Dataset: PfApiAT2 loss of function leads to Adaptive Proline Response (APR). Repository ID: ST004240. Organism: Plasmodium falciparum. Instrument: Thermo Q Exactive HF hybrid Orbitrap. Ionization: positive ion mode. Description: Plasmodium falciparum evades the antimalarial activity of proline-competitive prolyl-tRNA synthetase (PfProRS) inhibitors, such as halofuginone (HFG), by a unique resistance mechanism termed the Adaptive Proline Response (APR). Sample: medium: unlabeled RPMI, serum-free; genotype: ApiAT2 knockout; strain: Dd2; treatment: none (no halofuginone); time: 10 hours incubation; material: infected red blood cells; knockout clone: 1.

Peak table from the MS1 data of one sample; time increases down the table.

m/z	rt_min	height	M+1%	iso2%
72.081	11.35	1.8e6	-	-
89.060	11.35	2.8e5	-	-
146.159	11.36	5.2e5	-	-
186.213	11.36	5.1e5	-	-
129.102	11.36	7.6e5	-	-
214.100	11.38	4.6e5	-	-
146.160	11.41	3.1e5	-	-
214.100	11.41	3.8e5	-	-
118.086	11.42	1.7e6	7	-
184.066	11.42	7.5e5	-	-
140.961	11.43	1.6e6	-	-
144.982	11.43	8.6e5	-	-
181.988	11.43	8.6e5	-	-
184.985	11.43	8.4e5	-	-
143.959	11.43	7.5e5	-	-
159.969	11.43	5.8e5	-	-
158.972	11.43	5.0e5	-	-
84.960	11.43	4.6e5	-	-
139.988	11.43	3.5e5	-	-
86.096	11.43	3.3e5	-	-
186.981	11.43	3.3e5	-	-
161.969	11.43	3.3e5	-	-
118.086	11.43	2.0e6	6	-
500.839	11.43	2.8e5	43	-
130.086	11.44	1.6e6	-	-
186.213	11.45	5.3e5	-	-
130.086	11.45	1.8e6	7	-
214.079	11.45	3.9e5	-	-
84.081	11.45	2.9e5	-	-
211.141	11.45	2.8e5	-	-
190.157	11.46	5.4e5	-	-
146.159	11.46	4.8e5	-	-
190.157	11.47	5.4e5	-	-
161.165	11.48	4.8e5	-	-
125.986	11.48	1.1e6	-	-
214.647	11.48	6.0e5	-	-
186.213	11.49	5.2e5	-	-
72.081	11.50	1.8e6	-	-
214.099	11.50	4.1e5	-	-
107.070	11.51	5.2e5	-	-
214.078	11.53	3.9e5	-	-
187.218	11.54	3.1e5	-	-
72.081	11.55	1.9e6	-	-
112.112	11.55	1.5e6	-	-
118.086	11.55	1.4e6	-	-
75.100	11.55	7.7e5	-	-
186.213	11.55	5.2e5	-	-
184.065	11.55	5.0e5	-	-
184.986	11.59	3.6e5	-	-
140.961	11.59	5.4e5	-	-
181.988	11.59	3.7e5	-	-
74.098	11.59	3.1e5	-	-
634.598	11.60	2.9e5	-	-
187.218	11.60	2.9e5	-	-
118.086	11.60	1.7e6	-	-
186.213	11.60	5.4e5	-	-
146.159	11.60	4.9e5	-	-
84.960	11.61	5.4e5	-	-
72.081	11.61	1.7e6	-	-
252.664	11.61	4.6e5	18	-
252.163	11.63	1.8e6	-	-
239.106	11.63	2.9e5	-	-
214.100	11.64	4.4e5	-	-
186.213	11.65	4.9e5	-	-
146.159	11.65	4.5e5	-	-
186.213	11.67	5.1e5	-	-
187.218	11.67	3.0e5	-	-
146.160	11.67	4.2e5	-	-
72.081	11.68	1.6e6	-	-
147.612	11.69	2.7e5	-	-
104.107	11.71	2.7e6	5	-
140.961	11.71	8.3e5	-	-
184.986	11.71	5.8e5	-	-
181.988	11.71	5.6e5	-	-
186.981	11.71	3.1e5	-	-
141.958	11.72	1.1e6	-	-
143.959	11.72	3.8e5	-	-
158.972	11.72	3.2e5	-	-
489.114	11.72	2.0e6	16	4
118.086	11.72	1.8e6	-	-
125.986	11.72	1.4e6	-	-
102.128	11.72	1.2e6	-	-
186.213	11.72	6.0e5	-	-
146.980	11.72	3.8e5	-	-
72.081	11.73	1.3e6	-	-
124.087	11.73	5.4e5	-	-
102.128	11.74	1.5e6	-	-
72.081	11.74	1.6e6	-	-
186.214	11.74	6.0e5	-	-
187.218	11.74	3.2e5	17	-
214.081	11.76	3.5e5	-	-
125.986	11.79	1.2e6	-	-
187.218	11.79	3.3e5	-	-
186.215	11.80	4.2e5	-	-
118.086	11.81	1.3e6	-	-
186.213	11.81	5.3e5	-	-
146.159	11.81	4.8e5	-	-
214.079	11.81	4.2e5	-	-
184.986	11.84	3.1e5	-	-
118.086	11.85	1.6e6	-	-
140.961	11.85	4.0e5	-	-
343.706	11.85	2.9e5	-	-
72.081	11.86	1.3e6	-	-
112.112	11.88	1.3e6	-	-
214.100	11.89	4.3e5	-	-
102.128	11.90	1.5e6	-	-
214.099	11.91	3.5e5	-	-
72.081	11.92	1.6e6	-	-
125.986	11.93	1.1e6	-	-
118.086	11.95	1.3e6	-	-
186.218	11.95	1.2e6	-	-
186.215	11.95	4.8e5	-	-
214.081	11.96	3.7e5	-	-
186.213	11.98	6.5e5	-	-
114.092	11.98	4.6e5	-	-
146.172	11.98	3.1e5	-	-
102.128	11.99	1.3e6	-	-
118.086	11.99	1.3e6	-	-
140.961	11.99	3.8e5	-	-
104.107	12.00	3.1e6	6	-
143.959	12.00	3.8e5	-	-
500.838	12.00	2.7e5	-	-
140.961	12.01	9.1e5	-	-
184.986	12.01	6.1e5	-	-
181.988	12.01	4.4e5	-	-
158.972	12.01	3.3e5	-	-
112.051	12.05	4.7e5	-	-
344.065	12.05	4.5e5	-	-
198.185	12.05	2.9e6	-	-
473.119	12.05	2.7e6	15	-
163.133	12.05	2.2e6	-	-
125.986	12.05	1.6e6	-	-
102.128	12.05	1.4e6	-	-
112.112	12.05	1.4e6	-	-
72.081	12.05	1.4e6	-	-
124.087	12.05	5.7e5	-	-
84.960	12.05	4.8e5	-	-
187.218	12.05	3.4e5	-	-
123.056	12.05	3.2e5	-	-
141.958	12.06	8.2e5	-	-
214.081	12.06	4.2e5	-	-
112.112	12.09	1.0e6	-	-
75.100	12.09	7.8e5	-	-
118.065	12.12	8.8e5	-	-
140.961	12.14	8.6e5	-	-
181.988	12.14	5.9e5	-	-
184.986	12.14	5.0e5	-	-
186.981	12.14	2.8e5	-	-
158.972	12.14	2.7e5	-	-
104.107	12.14	3.3e6	5	-
118.086	12.14	1.9e6	-	-
143.959	12.14	4.3e5	-	-
72.081	12.17	1.2e6	-	-
186.213	12.18	5.6e5	-	-
214.079	12.18	4.7e5	-	-
146.159	12.18	4.1e5	-	-
102.128	12.19	1.4e6	-	-
146.159	12.20	3.5e5	-	-
186.213	12.20	5.1e5	-	-
118.086	12.20	1.2e6	-	-
124.087	12.20	4.2e5	-	-
75.100	12.26	7.2e5	-	-
186.213	12.26	5.3e5	-	-
72.081	12.27	1.4e6	-	-
125.986	12.27	1.1e6	-	-
216.096	12.28	3.0e5	-	-
104.107	12.29	9.9e5	-	-
140.961	12.29	3.8e5	-	-
118.086	12.29	1.4e6	-	-
124.087	12.29	4.3e5	-	-
102.128	12.30	1.3e6	-	-
214.100	12.31	4.7e5	-	-
215.088	12.32	3.5e5	-	-
72.081	12.32	1.2e6	-	-
118.087	12.33	1.3e6	-	-
102.128	12.33	1.3e6	-	-
131.118	12.33	2.7e5	-	-
125.986	12.33	1.0e6	-	-
186.214	12.33	5.1e5	-	-
102.128	12.34	1.2e6	-	-
75.100	12.34	7.4e5	-	-
146.160	12.34	3.2e5	-	-
186.213	12.38	5.5e5	-	-
187.218	12.38	2.8e5	16	-
147.168	12.39	3.6e6	-	-
72.081	12.41	1.3e6	-	-
125.986	12.42	1.1e6	-	-
75.100	12.42	8.2e5	-	-
72.081	12.44	1.3e6	-	-
186.213	12.44	5.8e5	-	-
146.159	12.44	4.0e5	-	-
118.086	12.45	1.2e6	-	-
124.087	12.45	3.7e5	-	-
102.128	12.46	1.2e6	-	-
72.081	12.46	1.2e6	-	-
112.112	12.47	9.4e5	-	-
146.159	12.48	3.8e5	-	-
186.213	12.49	5.6e5	-	-
72.081	12.51	1.2e6	-	-
215.088	12.51	3.2e5	-	-
147.168	12.54	3.6e6	-	-
72.081	12.54	1.3e6	-	-
102.128	12.54	1.4e6	-	-
186.214	12.56	5.8e5	-	-
214.080	12.56	4.3e5	-	-
146.159	12.56	3.6e5	-	-
186.213	12.57	5.2e5	-	-
84.960	12.57	4.6e5	-	-
112.112	12.58	8.6e5	-	-
186.214	12.58	3.8e5	-	-
215.088	12.58	3.0e5	-	-
187.218	12.59	2.7e5	-	-
72.081	12.60	1.1e6	-	-
124.087	12.62	3.7e5	-	-
72.081	12.62	1.2e6	-	-
186.213	12.62	5.6e5	-	-
118.086	12.63	1.2e6	-	-
118.086	12.67	1.3e6	-	-
112.112	12.67	9.0e5	-	-
147.168	12.68	3.4e6	-	-
186.213	12.68	4.6e5	-	-
72.081	12.69	1.4e6	-	-
107.070	12.69	4.6e5	-	-
214.100	12.69	4.3e5	-	-
187.218	12.72	2.7e5	-	-
74.098	12.73	2.7e5	-	-
72.081	12.74	1.1e6	-	-
72.081	12.76	1.1e6	-	-
215.088	12.77	3.3e5	-	-
684.781	12.78	2.7e5	-	-
760.200	12.78	3.2e5	137	-
760.645	12.79	4.1e5	-	-
760.422	12.79	4.7e5	-	-
118.086	12.80	1.1e6	-	-
75.100	12.80	6.3e5	-	-
214.100	12.81	4.5e5	-	-
760.310	12.81	3.8e5	-	-
112.112	12.82	8.9e5	-	-
186.213	12.82	5.7e5	-	-
187.218	12.82	2.7e5	-	-
146.160	12.84	3.0e5	-	-
118.086	12.85	1.1e6	-	-
102.128	12.87	1.2e6	-	-
125.986	12.87	1.1e6	-	-
72.081	12.90	1.0e6	-	-
186.213	12.91	5.5e5	-	-
214.079	12.91	4.7e5	-	-
72.081	12.92	1.0e6	-	-
187.218	12.92	2.7e5	-	-
215.088	12.93	3.5e5	-	-
72.081	12.94	1.1e6	-	-
112.112	12.95	8.5e5	-	-
75.100	12.96	6.0e5	-	-
186.213	12.97	5.2e5	-	-
186.213	13.02	5.2e5	-	-
72.081	13.02	1.2e6	-	-
125.986	13.02	9.5e5	-	-
124.087	13.02	3.5e5	-	-
130.142	13.03	3.1e5	-	-
112.112	13.03	7.6e5	-	-
102.128	13.05	1.2e6	-	-
72.081	13.05	1.1e6	-	-
186.213	13.05	6.0e5	-	-
104.107	13.06	2.7e5	-	-
118.086	13.08	1.2e6	-	-
141.958	13.10	7.6e5	-	-
118.086	13.12	1.1e6	-	-
72.081	13.13	1.0e6	-	-
215.088	13.14	2.9e5	-	-
163.133	13.14	2.3e6	-	-
125.986	13.14	9.8e5	-	-
102.128	13.15	1.2e6	-	-
118.086	13.15	1.1e6	-	-
124.087	13.15	3.6e5	-	-
187.218	13.15	2.8e5	-	-
72.081	13.16	1.0e6	-	-
118.086	13.17	1.0e6	-	-
102.128	13.20	1.2e6	-	-
72.081	13.21	9.5e5	-	-
75.100	13.23	7.2e5	-	-
214.100	13.23	4.6e5	-	-
215.088	13.23	3.2e5	-	-
118.086	13.23	1.1e6	-	-
125.986	13.23	9.8e5	-	-
124.087	13.23	3.7e5	-	-
84.960	13.24	4.0e5	-	-
187.218	13.26	3.1e5	16	-
118.086	13.27	1.1e6	-	-
112.112	13.27	7.9e5	-	-
102.128	13.31	1.2e6	-	-
214.081	13.31	4.0e5	-	-
187.218	13.32	2.7e5	-	-
131.163	13.33	5.2e5	-	-
187.218	13.35	2.7e5	-	-
129.139	13.35	3.3e6	-	-
279.686	13.35	2.1e6	33	-
72.081	13.35	9.2e5	-	-
186.213	13.35	5.7e5	-	-
118.086	13.36	1.1e6	-	-
112.112	13.36	8.0e5	-	-
102.128	13.37	1.1e6	-	-
118.086	13.39	1.1e6	-	-
124.087	13.39	2.9e5	-	-
102.128	13.41	1.2e6	-	-
72.081	13.41	9.3e5	-	-
187.218	13.41	2.9e5	-	-
125.986	13.41	8.9e5	-	-
118.086	13.42	1.0e6	-	-
163.133	13.43	2.0e6	-	-
214.081	13.43	4.0e5	-	-
214.079	13.43	4.5e5	-	-
124.087	13.43	3.3e5	-	-
187.218	13.43	2.9e5	-	-
147.168	13.44	2.7e6	-	-
147.168	13.45	2.4e6	-	-
118.086	13.45	1.2e6	-	-
125.986	13.46	9.7e5	-	-
131.162	13.47	6.7e5	-	-
129.139	13.48	3.4e6	-	-
118.086	13.48	1.1e6	-	-
186.213	13.48	5.9e5	-	-
187.218	13.49	2.7e5	-	-
102.128	13.49	1.3e6	-	-
72.081	13.49	9.9e5	-	-
125.986	13.50	9.0e5	-	-
129.139	13.54	3.3e6	-	-
118.086	13.54	1.1e6	-	-
72.081	13.54	9.3e5	-	-
187.218	13.56	2.7e5	-	-
112.112	13.56	7.5e5	-	-
186.213	13.58	6.0e5	-	-
102.128	13.60	1.2e6	-	-
163.133	13.60	2.4e6	-	-
125.986	13.60	1.2e6	5	-
72.081	13.60	1.1e6	-	-
186.230	13.60	6.7e5	-	-
187.218	13.62	3.0e5	-	-
118.086	13.64	1.1e6	-	-
125.986	13.65	8.7e5	-	-
75.100	13.66	8.3e5	-	-
186.213	13.66	6.1e5	-	-
84.960	13.67	4.3e5	-	-
216.096	13.69	3.2e5	-	-
187.218	13.69	2.8e5	21	-
118.065	13.69	7.0e5	-	-
74.098	13.69	3.0e5	-	-
118.086	13.70	1.1e6	-	-
187.218	13.71	3.3e5	-	-
141.958	13.72	9.1e5	-	-
124.087	13.73	3.0e5	-	-
72.081	13.73	8.5e5	-	-
214.100	13.73	4.8e5	-	-
186.214	13.74	5.0e5	-	-
187.218	13.75	2.7e5	-	-
75.100	13.76	7.0e5	-	-
75.100	13.77	7.6e5	-	-
215.088	13.78	3.5e5	-	-
102.128	13.80	1.2e6	-	-
187.218	13.81	2.8e5	18	-
147.169	13.82	2.0e6	-	-
102.128	13.84	1.1e6	-	-
118.086	13.84	1.1e6	-	-
72.081	13.84	8.3e5	-	-
125.986	13.88	9.9e5	-	-
144.982	13.88	5.1e5	-	-
186.213	13.88	6.0e5	-	-
72.081	13.89	9.3e5	-	-
187.218	13.89	3.0e5	-	-
102.128	13.90	1.3e6	-	-
215.088	13.90	3.5e5	-	-
186.215	13.93	5.7e5	-	-
118.086	13.94	1.0e6	-	-
72.081	13.94	7.6e5	-	-
214.100	13.97	4.4e5	-	-
147.168	13.98	2.2e6	-	-
102.128	14.00	1.2e6	-	-
75.100	14.02	6.7e5	-	-
124.087	14.03	3.1e5	-	-
118.086	14.04	1.0e6	-	-
75.100	14.04	7.3e5	-	-
187.218	14.04	2.8e5	-	-
214.081	14.04	2.8e5	-	-
125.986	14.05	1.0e6	-	-
72.081	14.05	8.4e5	-	-
186.213	14.06	5.2e5	-	-
102.128	14.08	1.3e6	-	-
75.100	14.08	6.8e5	-	-
214.079	14.08	4.6e5	-	-
186.213	14.09	6.2e5	-	-
129.139	14.10	2.5e6	-	-
187.218	14.10	2.8e5	-	-
75.100	14.11	6.6e5	-	-
118.086	14.12	1.1e6	-	-
118.086	14.17	9.3e5	-	-
186.213	14.17	5.6e5	-	-
757.351	14.19	4.4e5	-	-
124.087	14.19	3.0e5	-	-
757.499	14.20	2.8e5	-	-
757.349	14.22	3.3e5	-	-
721.239	14.22	2.8e5	-	-
